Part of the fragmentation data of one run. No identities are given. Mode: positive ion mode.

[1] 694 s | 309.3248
309.3256, 1000
254.1535, 20
90.9765, 10
172.9796, 8
184.8884, 8
83.0858, 6
112.9757, 5

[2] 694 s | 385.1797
385.1795, 1000
324.3257, 498
107.9668, 314
325.3281, 240
181.9492, 89
90.9763, 55
347.9677, 48
368.3883, 47
300.9543, 43
278.8029, 42
95.0855, 41
116.0099, 38
127.0774, 37
120.9214, 35

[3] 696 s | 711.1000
371.1628, 1000
439.1496, 368
372.1655, 239
507.1370, 120
440.1545, 99
90.9768, 69
508.1388, 54
226.9519, 51
158.9643, 47
117.0913, 18
264.1036, 15
241.9381, 15
346.6941, 14
385.1768, 13
107.9665, 12
252.7453, 12
82.9454, 11

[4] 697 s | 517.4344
517.4318, 1000
158.9639, 229
107.9667, 210
226.9510, 189
90.9768, 131
129.9873, 98
227.9544, 95
483.3742, 76
109.9235, 63
369.4308, 60
107.9742, 57
413.4712, 57
278.2989, 55
121.1474, 50
86.0251, 48
334.8051, 46

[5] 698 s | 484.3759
484.3763, 1000
163.1116, 201
304.2606, 185
181.1224, 171
125.0596, 109
203.1043, 57
305.2643, 48
164.1149, 17
256.2650, 14
228.2318, 13
83.0493, 12
95.0493, 9

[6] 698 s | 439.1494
371.1626, 1000
372.1659, 275
87.0441, 185
399.1987, 97
90.9768, 36
107.9667, 31
357.1470, 29
82.9450, 27
218.9197, 15

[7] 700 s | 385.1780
385.1789, 1000
324.3253, 395
107.9667, 204
325.3294, 124
90.9766, 48
181.9501, 42
80.9478, 38
175.9537, 34

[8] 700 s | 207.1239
165.1135, 1000
166.0974, 379
207.1246, 343
124.0868, 315
148.0868, 300
83.0605, 168
190.0975, 118
149.0708, 101
166.1165, 92
150.0664, 67
167.0798, 57
80.9481, 49
125.0707, 47
149.1072, 42
149.0900, 40
107.0603, 38
84.0446, 36
167.1018, 35
149.0606, 27
81.0424, 19
166.1315, 16
125.0817, 15
167.0426, 12
121.0760, 10

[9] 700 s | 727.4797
727.4783, 1000
371.1632, 179
686.4358, 177
252.8767, 63
158.9644, 62
320.8650, 59
89.0597, 51
90.9764, 47
107.9665, 44
455.2876, 36
361.1604, 35
439.1558, 33
243.9408, 32

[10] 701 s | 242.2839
242.2841, 1000
107.9668, 354
85.1013, 142
90.9767, 125
106.9504, 31
175.0342, 14
202.1330, 11
184.8893, 9
226.0830, 8
184.1346, 7
185.0782, 6
179.8542, 6

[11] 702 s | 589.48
589.4858, 1000
513.4395, 179
385.1766, 142
514.4418, 113
90.9765, 66
226.9510, 60
158.9633, 56
386.1808, 48
308.2174, 42
216.9227, 41
453.1628, 25
80.9478, 23
218.9197, 19

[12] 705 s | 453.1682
385.1784, 1000
386.1817, 283
371.1631, 142
90.9766, 49
80.9481, 49
413.2089, 39
372.1658, 33
413.2671, 32
158.9642, 20
216.9224, 18
426.2038, 11

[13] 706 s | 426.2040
385.1784, 1000
386.1817, 297
90.9767, 20
142.9385, 20
426.2070, 11

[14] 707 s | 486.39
486.3901, 1000
129.9877, 146
90.9766, 85
265.9626, 34
281.9178, 22
107.9666, 22
344.0260, 21
226.9535, 19
147.0025, 19
158.9643, 19
184.9467, 18
385.1832, 18
91.9265, 18
135.8453, 17
169.0695, 16
101.9545, 15

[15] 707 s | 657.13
385.1783, 1000
386.1813, 291
453.1656, 274
90.9766, 114
454.1693, 89
158.9641, 66
226.9517, 56
216.9230, 37
521.1507, 30
89.0598, 26
80.9481, 13

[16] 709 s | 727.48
727.4773, 1000
387.1782, 206
686.4365, 205
385.1772, 159
371.1661, 118
386.1821, 60
455.1670, 51
226.9504, 50
184.8891, 49
252.8761, 46
453.5103, 39
378.0551, 37
132.9862, 36
455.0599, 36
388.8541, 35
359.1142, 35
704.7368, 35
272.7346, 34
82.9448, 34
317.8356, 34
97.0845, 33
79.0550, 31

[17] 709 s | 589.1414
385.1784, 1000
386.1819, 288
453.1661, 213
454.1693, 67
90.9766, 52
216.9232, 24
158.9642, 23
226.9516, 19
80.9479, 10

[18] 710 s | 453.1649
385.1784, 1000
413.2657, 401
386.1815, 319
371.1635, 62
301.1405, 62
90.9767, 37
413.2111, 36
80.9481, 28
372.1648, 16
171.0055, 13

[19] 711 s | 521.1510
385.1785, 1000
386.1816, 328
301.0589, 124
299.0613, 87
167.0554, 79
453.1653, 77
300.0614, 76
87.0442, 56
90.9765, 54
91.0575, 51
149.0449, 32
346.9772, 32
169.0522, 30
302.0596, 24
417.0355, 22
158.9639, 21
80.9480, 21
454.1697, 19
216.9233, 18
361.0269, 17
226.9522, 10
168.0556, 10

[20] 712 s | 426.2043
385.1786, 1000
386.1818, 311
90.9767, 32

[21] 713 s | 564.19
310.3097, 1000
282.2789, 854
309.3267, 390
209.1171, 262
281.2946, 239
237.1125, 181
327.3368, 172
299.3047, 171
210.1209, 150
238.1156, 139
90.9767, 114
107.9673, 87
158.9645, 42
225.1080, 32
226.9530, 31
517.2132, 31
243.9416, 29
357.3773, 28
252.0460, 27
219.8949, 26
309.3009, 25
91.9968, 20

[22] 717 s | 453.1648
385.1788, 1000
386.1814, 272
371.1624, 190
413.2095, 132
90.9767, 61
413.2661, 57
80.9480, 45
372.1665, 43
158.9641, 14
371.1168, 10

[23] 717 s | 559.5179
559.5173, 1000
439.3401, 24
357.1486, 16
385.1781, 16
479.3317, 12
440.3421, 7
142.9388, 7

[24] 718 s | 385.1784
385.1784, 1000
324.3259, 134
107.9667, 62
325.3300, 25
181.9498, 21
90.9768, 20
147.0135, 16
344.1365, 16
87.9775, 15
348.0440, 14
91.9258, 14
212.8828, 14
255.0505, 14
107.0140, 13
126.8575, 12

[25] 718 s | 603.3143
603.3161, 1000
483.3669, 108
484.3684, 32
523.3583, 21
142.9392, 16
91.9280, 11
387.9193, 11
90.9771, 11
470.8348, 10

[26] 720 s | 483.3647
483.3668, 1000
80.9477, 44
81.0704, 37

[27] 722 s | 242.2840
242.2843, 1000
107.9669, 405
85.1013, 138
90.9766, 120
106.9504, 40
175.0342, 23
86.1047, 13
91.9276, 10
158.9639, 9
207.0278, 6
113.0605, 5

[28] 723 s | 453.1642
385.1785, 1000
386.1819, 278
371.1628, 159
413.2093, 65
372.1649, 47
80.9481, 46
413.2667, 45
90.9766, 39
95.0857, 25
319.2991, 15
158.9645, 15
181.9491, 13
83.0855, 12

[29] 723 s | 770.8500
226.9517, 1000
158.9642, 485
90.9767, 368
362.9261, 201
430.9146, 108
227.9548, 55
294.9377, 29

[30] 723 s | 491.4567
210.1853, 1000
227.2120, 201
211.1888, 148
474.4305, 34
95.0857, 28
228.2155, 28
491.4603, 22
81.0700, 21
475.4351, 19
163.1482, 16
103.0755, 14
87.0441, 14
109.1013, 12
90.9766, 12
135.0029, 12
121.1011, 11
83.0858, 11

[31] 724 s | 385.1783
385.1788, 1000
324.3278, 119
181.9500, 28
107.9669, 27
325.3302, 19
90.9768, 18
301.1852, 15
83.8904, 12
129.9320, 12

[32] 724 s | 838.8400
226.9517, 1000
158.9641, 494
90.9767, 344
362.9265, 251
430.9139, 185
87.0442, 80
227.9554, 50
294.9380, 47
583.2507, 42
363.9312, 17
505.8034, 13
457.9863, 12
117.0910, 10

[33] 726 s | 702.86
226.9516, 1000
158.9642, 524
90.9767, 375
362.9264, 213
430.9118, 48
294.9378, 43
227.9552, 38
87.0440, 28
91.0574, 24
299.0605, 17

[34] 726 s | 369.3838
324.3258, 1000
369.3838, 636
325.3285, 350
90.9766, 128
107.9668, 112
80.9480, 53
147.0141, 34
104.0081, 32
158.9649, 23
87.9770, 21
96.0849, 16
85.0092, 16
95.0856, 15
323.0548, 15
88.1188, 14
87.8612, 14
86.0964, 14
202.1838, 13

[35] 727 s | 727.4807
727.4805, 1000
686.4338, 141
320.8622, 115
252.8755, 115
371.1643, 59
184.8893, 53
687.4427, 46
89.0597, 39
226.9519, 35
388.8512, 31
507.6195, 30
90.9766, 27
126.1184, 27
333.2414, 26
225.9237, 25
240.1405, 24
119.0835, 23

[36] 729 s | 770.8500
226.9517, 1000
158.9643, 511
90.9767, 367
362.9265, 236
430.9142, 123
227.9554, 44
294.9384, 33
362.8845, 12
363.9314, 11

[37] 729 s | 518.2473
376.3189, 1000
390.3341, 637
377.3231, 334
391.3383, 264
87.0442, 108
158.9637, 59
336.3246, 48
90.9768, 43
368.3538, 43
107.9661, 35
265.9621, 32
151.0179, 29
192.1482, 29
146.1888, 27

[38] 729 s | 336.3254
90.9768, 1000
158.9643, 524
226.9517, 273
81.0701, 113
184.8891, 83
97.1013, 47
109.1013, 44
319.2994, 43
95.0858, 41
159.9678, 30
89.0596, 26
301.2891, 23
123.1170, 23
135.1177, 22
83.0862, 22
336.3262, 22
133.1011, 21
99.9362, 19
91.9814, 19
91.0540, 19

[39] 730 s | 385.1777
385.1792, 1000
324.3255, 401
107.9667, 268
90.9766, 104
325.3308, 71
181.9498, 66
91.9273, 64
158.1120, 50

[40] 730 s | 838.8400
226.9518, 1000
158.9643, 464
90.9767, 292
362.9269, 270
430.9151, 191
87.0443, 63
583.2542, 51
294.9387, 38
227.9553, 37
431.9181, 17
498.9021, 17
363.9300, 14

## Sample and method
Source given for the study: environmental samples
Instrument: Q Exactive
Preparation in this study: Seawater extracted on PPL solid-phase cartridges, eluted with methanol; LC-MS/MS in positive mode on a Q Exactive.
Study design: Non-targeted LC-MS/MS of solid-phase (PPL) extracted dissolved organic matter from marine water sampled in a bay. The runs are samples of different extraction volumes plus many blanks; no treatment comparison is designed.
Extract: PPL solid-phase extraction
Material: seawater dissolved organic matter
Method: positive mode
Title: Marine DOM Hawaii K-Bay Survey
